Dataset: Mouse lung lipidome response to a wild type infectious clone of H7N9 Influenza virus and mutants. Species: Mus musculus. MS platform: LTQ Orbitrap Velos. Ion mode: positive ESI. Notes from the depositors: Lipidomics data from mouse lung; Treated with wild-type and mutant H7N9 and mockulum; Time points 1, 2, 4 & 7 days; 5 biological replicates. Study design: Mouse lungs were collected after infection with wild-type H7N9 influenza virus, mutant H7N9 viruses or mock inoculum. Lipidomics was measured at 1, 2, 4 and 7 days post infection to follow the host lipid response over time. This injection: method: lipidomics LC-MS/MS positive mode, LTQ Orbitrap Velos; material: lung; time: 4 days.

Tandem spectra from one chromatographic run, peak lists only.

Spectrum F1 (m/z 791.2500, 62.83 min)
strong (>30%): 184.073
medium (5-30%): 185.077 186.078

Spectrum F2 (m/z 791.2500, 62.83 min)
strong (>30%): 184.026 185.084 606.677
medium (5-30%): 186.008 605.646 649.676 650.725 747.641 772.804 773.753
weak (<5%): 186.993 322.393 731.609 748.604 774.691

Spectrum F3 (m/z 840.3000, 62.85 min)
strong (>30%): 184.012 655.630 780.704
medium (5-30%): 654.661 779.713 781.658 792.537 821.765 822.760
weak (<5%): 184.993 653.678 656.772 698.697 742.653 757.660 762.677 793.646

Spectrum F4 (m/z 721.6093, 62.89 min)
strong (>30%): 183.965
medium (5-30%): 185.022 580.674 597.593 623.629 661.544 676.723 703.703
weak (<5%): 186.079 505.432 578.686 662.875 704.653

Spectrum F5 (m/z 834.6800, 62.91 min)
strong (>30%): 776.683
medium (5-30%): 446.379 652.762 774.681 775.729
weak (<5%): 649.677 747.674 777.670

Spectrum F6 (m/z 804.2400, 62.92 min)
strong (>30%): 183.992 420.303 745.536 760.433 761.557
medium (5-30%): 184.992 385.292 619.630 621.706 662.592 663.582 679.688 680.718 681.763 744.699 785.725 786.738 787.701
weak (<5%): 414.388 442.330 464.247 573.634 605.687 634.574 705.665 743.829 746.648 758.996

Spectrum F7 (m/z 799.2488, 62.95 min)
strong (>30%): 184.022
medium (5-30%): 616.747 617.745 618.787 657.741 658.703 739.596 740.624 755.673 781.757
weak (<5%): 264.305 265.276 267.300 571.714 614.357 615.773 636.756 741.762 756.595 781.089

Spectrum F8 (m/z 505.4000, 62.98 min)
strong (>30%): 283.074 460.415 487.468
medium (5-30%): 221.179 222.199 223.079 281.165 282.144 341.229 343.118 417.140 442.302 445.364 447.132 469.538 486.480 488.456 489.125 496.957
weak (<5%): 283.953 387.431 400.259 401.370 415.092 418.281 429.375 455.457 463.554

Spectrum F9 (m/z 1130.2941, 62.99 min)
strong (>30%): 341.044 355.051 356.007 371.061 372.135 429.059 445.122 446.151
medium (5-30%): 251.001 251.953 265.125 266.989 267.968 281.082 282.073 325.044 326.062 326.913 341.975 415.053 429.974 503.178 504.209 519.214 520.221 1050.039 1113.141
weak (<5%): 564.083

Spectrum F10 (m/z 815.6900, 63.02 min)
strong (>30%): 184.025
medium (5-30%): 184.971 796.785 797.786
weak (<5%): 186.017

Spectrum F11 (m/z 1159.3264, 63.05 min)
strong (>30%): 355.075 429.101 1111.222 1125.377
medium (5-30%): 267.035 281.010 325.112 341.017 371.049 445.225 503.077 577.224 998.845 1142.241
weak (<5%): 326.995 342.017 356.129 430.028 431.093 519.157 826.248 835.790 841.138 873.259 1083.983 1096.992 1109.477 1112.093

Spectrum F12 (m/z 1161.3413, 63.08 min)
strong (>30%): 355.053 429.154 1112.760 1113.444 1127.297
medium (5-30%): 281.062 341.036 342.987 356.086 357.031 371.067 372.174 430.122 431.141 503.103 505.069 668.265 1097.161 1111.254 1126.400
weak (<5%): 268.963 282.011 283.089 295.116 326.679 373.083 519.140 653.060

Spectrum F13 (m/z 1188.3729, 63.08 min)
strong (>30%): 281.055 354.985 356.076 429.107 430.084 503.182 504.099 1112.296 1126.346
medium (5-30%): 251.044 281.952 341.145 371.087 372.070 445.430 446.220 577.239 578.098 904.322 1006.235 1057.622 1111.086 1154.173 1171.177
weak (<5%): 515.366 551.586 652.188 756.102

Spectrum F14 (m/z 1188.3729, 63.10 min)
strong (>30%): 355.037 429.182 503.092
medium (5-30%): 265.009 267.057 281.082 324.974 341.077 371.166 415.076 445.047 519.238 577.143 1110.827 1111.439 1125.310 1170.192
weak (<5%): 250.894 327.024 356.023 430.120 651.155 835.576 873.475 1095.078 1109.800 1128.027 1170.982

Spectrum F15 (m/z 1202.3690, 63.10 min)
strong (>30%): 429.162 503.052 524.436 563.029 573.397 609.625 647.390 683.294 725.614 755.657 756.433 789.538 837.616 875.378 899.677 935.860 960.555 997.857 1008.186 1020.131 1051.174 1084.820 1109.917 1113.381 1114.004 1143.764 1144.729 1184.982

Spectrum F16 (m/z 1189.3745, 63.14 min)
strong (>30%): 343.053 355.137 356.200 357.083 429.195 430.167 431.155 432.227 505.181 1114.304 1128.532
medium (5-30%): 267.077 281.122 325.232 341.143 342.134 358.144 371.363 417.212 445.254 446.190 447.350 503.231 504.095 506.203 653.259 1113.125 1132.092

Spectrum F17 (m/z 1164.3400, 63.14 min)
strong (>30%): 1115.129
medium (5-30%): 281.079 341.085 343.151 355.237 356.158 357.211 358.107 429.199 430.161 431.146 432.125 433.317 504.166 505.244 653.259 1113.432 1129.262 1146.679
weak (<5%): 282.026 282.846 327.015 359.125 375.271 506.226 521.242 579.349 654.125

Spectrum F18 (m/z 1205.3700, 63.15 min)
strong (>30%): 344.089 414.423 506.250 594.176 747.511 809.762 913.721 948.540 983.723 985.740 1027.210 1082.129 1146.129 1150.962 1187.551
medium (5-30%): 441.419 508.290 631.429 668.157 827.473 836.846 890.220 996.147 1057.210 1145.152 1146.809 1168.893

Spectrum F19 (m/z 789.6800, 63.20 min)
strong (>30%): 184.038
medium (5-30%): 184.993 771.725
weak (<5%): 186.037 770.727

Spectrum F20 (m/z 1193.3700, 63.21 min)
strong (>30%): 355.161 356.225 357.169 429.358 430.139 431.210 432.148 433.231 1116.342 1130.373
medium (5-30%): 281.176 282.099 327.089 327.974 344.105 358.083 446.433 505.363 506.124 550.611 587.465 713.878 947.469 1099.379 1120.055 1158.108 1175.056 1176.297

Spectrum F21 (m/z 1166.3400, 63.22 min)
strong (>30%): 197.090 288.889 398.804 424.059 478.529 491.045 544.614 637.524 751.127 965.332 1050.682 1125.129

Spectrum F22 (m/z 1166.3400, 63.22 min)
strong (>30%): 1117.376 1131.335
medium (5-30%): 266.947 281.246 341.140 343.017 355.098 357.184 360.137 429.173 431.120 432.170 433.188 506.135 809.649 842.704 1106.194 1115.601 1116.579 1121.558 1149.157

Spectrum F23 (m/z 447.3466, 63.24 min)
strong (>30%): 141.090 289.077 307.149
medium (5-30%): 85.118 99.088
weak (<5%): 149.032 431.124

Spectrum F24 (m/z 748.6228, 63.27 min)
strong (>30%): 183.977
medium (5-30%): 364.218 385.235 607.572 730.585
weak (<5%): 184.789 624.709 703.539

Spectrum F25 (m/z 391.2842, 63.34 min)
strong (>30%): 113.031 148.946 279.061
medium (5-30%): 166.930 261.093 373.239

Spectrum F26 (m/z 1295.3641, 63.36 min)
strong (>30%): 355.097 429.249 456.479 589.490 601.502 628.072 637.299 646.459 714.295 740.624 788.925 835.850 843.940 845.105 1040.145 1054.839 1088.887 1090.639 1118.534 1178.348 1179.980 1181.061 1222.140 1236.131 1237.005 1261.565 1277.873 1278.798

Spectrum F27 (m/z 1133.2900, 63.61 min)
strong (>30%): 267.013 281.109 325.997 341.015 355.077 356.095 357.130 371.109 372.112 373.174 429.128 430.152 431.131 445.142 446.185 447.127 448.188
medium (5-30%): 267.998 269.021 282.038 283.074 341.957 343.046 358.114 374.134 506.170 520.158 1116.169

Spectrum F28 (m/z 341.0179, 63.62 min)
strong (>30%): 281.162 323.213 324.993 325.957
medium (5-30%): 95.078 123.130 179.183 183.113 209.152 250.189 253.192 283.210 285.297 299.242 305.298 324.134
weak (<5%): 85.115 111.129 197.166 199.059 207.154 213.256 239.142 266.311 295.169 296.334 322.324 327.012

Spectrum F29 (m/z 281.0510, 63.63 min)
strong (>30%): 263.251
medium (5-30%): 123.105 151.145 207.177 208.229 225.278 235.236 245.305 264.254
weak (<5%): 99.085 105.123 109.112 135.175 137.154 161.175 162.875 205.219 209.247 217.193 221.220 223.262 239.205 246.729

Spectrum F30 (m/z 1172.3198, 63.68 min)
strong (>30%): 336.362 601.567 654.042 851.747 914.980 979.655 1027.748 1110.207 1113.716 1114.986
medium (5-30%): 553.426 615.456 625.119 677.496 727.126 773.721 858.633 881.976 938.925 969.989 973.753 978.248 1011.786 1074.240 1077.626 1112.398 1144.037 1156.665

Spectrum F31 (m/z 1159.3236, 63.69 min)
strong (>30%): 267.022 341.081 355.158 371.083 429.184 519.229 835.822 996.688 1140.997 1142.129
medium (5-30%): 372.092 445.279 446.171 447.162 520.227 531.481 593.084 668.425 669.872 738.873 794.620 836.755 964.115 998.320 1007.653 1013.742 1028.016 1099.854

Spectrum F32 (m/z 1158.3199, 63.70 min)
strong (>30%): 341.118 355.093 371.112 429.184 445.042 1140.059
medium (5-30%): 267.131 281.238 325.031 415.294 503.196 519.441 783.817 810.457 834.811 840.097 858.733 883.275 982.275 984.931 995.959 996.750 1036.557 1059.139 1098.016 1103.332 1112.661 1141.179

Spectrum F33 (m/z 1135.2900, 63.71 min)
strong (>30%): 103.869 146.975 235.897 279.351 285.010 337.967 355.069 357.069 386.030 424.404 435.423 451.540 597.923 851.787 922.771 1024.648

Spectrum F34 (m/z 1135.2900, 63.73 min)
strong (>30%): 267.011 268.974 283.071 341.084 341.997 343.000 343.967 355.128 356.086 357.023 359.064 371.050 372.145 373.050 374.118 375.201 429.143 430.239 431.126 432.060 446.136 447.057 448.163
medium (5-30%): 267.989 281.106 326.943 358.045 445.143

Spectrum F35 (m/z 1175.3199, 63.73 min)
strong (>30%): 563.295 604.719 806.730 835.890 837.903 860.616 888.540 909.531 951.757 985.036 995.716 1009.787 1013.890 1034.176 1062.187 1068.148 1073.416 1090.717 1140.151 1141.031 1157.168 1166.390
medium (5-30%): 358.190 503.197 579.078 580.136 791.791 1112.133

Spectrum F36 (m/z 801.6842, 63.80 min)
strong (>30%): 183.995
medium (5-30%): 545.419 578.596 660.639 783.724
weak (<5%): 184.921 518.436 519.402 536.461 537.453 544.425 563.434 573.580 577.517 659.701 742.620 757.527 758.555 759.667 782.794

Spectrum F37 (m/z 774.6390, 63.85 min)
strong (>30%): 183.997 633.655
medium (5-30%): 390.295 650.639 731.569 756.730
weak (<5%): 385.289 518.427 632.782 755.750

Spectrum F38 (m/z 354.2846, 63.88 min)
strong (>30%): 103.040 175.059 337.211
medium (5-30%): 266.945 336.389
weak (<5%): 309.145

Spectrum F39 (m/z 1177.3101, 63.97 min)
strong (>30%): 357.189 649.115 684.978 700.882 705.554 778.771 789.272 799.900 830.666 857.218 861.374 867.172 892.005 916.047 948.113 1014.787 1016.008 1023.911 1037.779 1048.874 1054.126 1063.723 1065.723 1076.268 1089.506 1133.792 1159.026 1160.115

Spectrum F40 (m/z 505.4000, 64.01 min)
strong (>30%): 283.026 487.426
medium (5-30%): 281.101 282.113 414.850 417.057 442.295 445.418 449.449 460.406 477.569 488.340 489.253 496.830
weak (<5%): 123.122 221.078 235.211 253.067 359.418 365.386 375.427 416.038 444.339 446.702 448.449 461.502 469.463 497.435

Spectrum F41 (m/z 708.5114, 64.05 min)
strong (>30%): 495.266 551.328
medium (5-30%): 184.073 439.203 607.391
weak (<5%): 383.141

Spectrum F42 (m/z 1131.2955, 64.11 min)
strong (>30%): 281.015 341.029 355.107 356.181 371.097 372.100 429.188 430.142 445.151 446.127
medium (5-30%): 251.057 267.067 268.014 282.000 325.124 327.023 342.027 415.135 503.156 504.084 519.210 520.206
weak (<5%): 249.007 265.093 326.063 446.916 593.650 1113.864

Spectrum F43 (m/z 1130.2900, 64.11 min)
strong (>30%): 341.021 355.061 371.088 429.132 445.127
medium (5-30%): 250.919 266.990 281.048 324.995 326.998 503.201 519.164
weak (<5%): 248.993 297.004 356.056 371.903 415.157 593.193 1085.826 1112.040

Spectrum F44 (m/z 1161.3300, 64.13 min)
strong (>30%): 341.046 342.088 343.093 355.202 356.109 356.962 371.093 429.150 430.022 701.511 1143.131
medium (5-30%): 269.040 299.069 325.058 344.003 373.195 431.265 445.066 446.124 516.606 521.233 549.335 613.761 878.967 1045.037 1129.832 1130.832 1144.113

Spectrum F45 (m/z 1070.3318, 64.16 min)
strong (>30%): 266.911 281.051 341.038 341.879 355.110 356.085 371.115 372.102 429.147 430.180 445.068 446.139
medium (5-30%): 252.126 282.079 325.115 503.224 519.067 816.223 834.891 869.881 897.904 953.174 995.144 997.238 1024.980 1036.257 1052.300 1053.285

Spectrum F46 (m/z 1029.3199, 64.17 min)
strong (>30%): 237.079 238.079 239.076
medium (5-30%): 824.021 865.453
weak (<5%): 93.003 159.134 189.986 191.849 264.023 335.275 383.213 431.769 514.854 575.449 680.046 815.048 885.514

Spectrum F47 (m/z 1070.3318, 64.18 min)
strong (>30%): 341.084 355.079 371.164 429.067 445.152
medium (5-30%): 251.001 267.031 281.105 297.061 324.968 503.206 519.182 815.318 1009.955 1011.467 1014.965 1052.188 1053.121
weak (<5%): 335.254 415.058 593.353 670.708 884.361 909.926 1007.260 1013.713 1025.628 1035.034

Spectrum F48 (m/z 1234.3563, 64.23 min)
strong (>30%): 446.118 1174.172 1186.519 1216.935 1218.240
medium (5-30%): 341.114 342.012 355.116 504.386 527.687 611.328 652.521 766.698 798.130 810.847 817.702 829.287 835.866 950.741 1016.805 1041.884 1043.997 1094.316 1106.032 1162.091 1174.896 1175.936 1184.500

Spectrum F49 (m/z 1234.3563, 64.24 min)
strong (>30%): 503.160 1174.269 1185.351 1216.126
medium (5-30%): 340.985 355.026 445.087 594.336 656.677 737.481 753.454 813.028 836.774 867.147 897.522 964.081 970.032 989.258 1004.701 1006.204 1095.881 1104.333 1118.123 1174.973 1175.642 1177.999 1204.152 1217.368

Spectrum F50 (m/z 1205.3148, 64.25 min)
strong (>30%): 355.120 429.215 445.097 1188.269
medium (5-30%): 267.026 280.917 299.151 326.161 341.081 342.141 356.210 372.081 430.095 446.054 505.107 838.524 894.250 914.906 958.615 969.859 979.049 1035.957 1067.560 1078.921 1090.394 1094.092 1103.492 1189.333

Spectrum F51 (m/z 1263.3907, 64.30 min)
strong (>30%): 341.051 430.036 496.538 769.483
medium (5-30%): 267.014 283.013 325.062 326.035 327.089 341.924 356.008 356.984 371.190 372.209 429.104 495.460 503.199 504.017 505.201 767.686 770.510 935.614 1059.754 1117.947 1131.862 1186.098 1201.208 1205.555
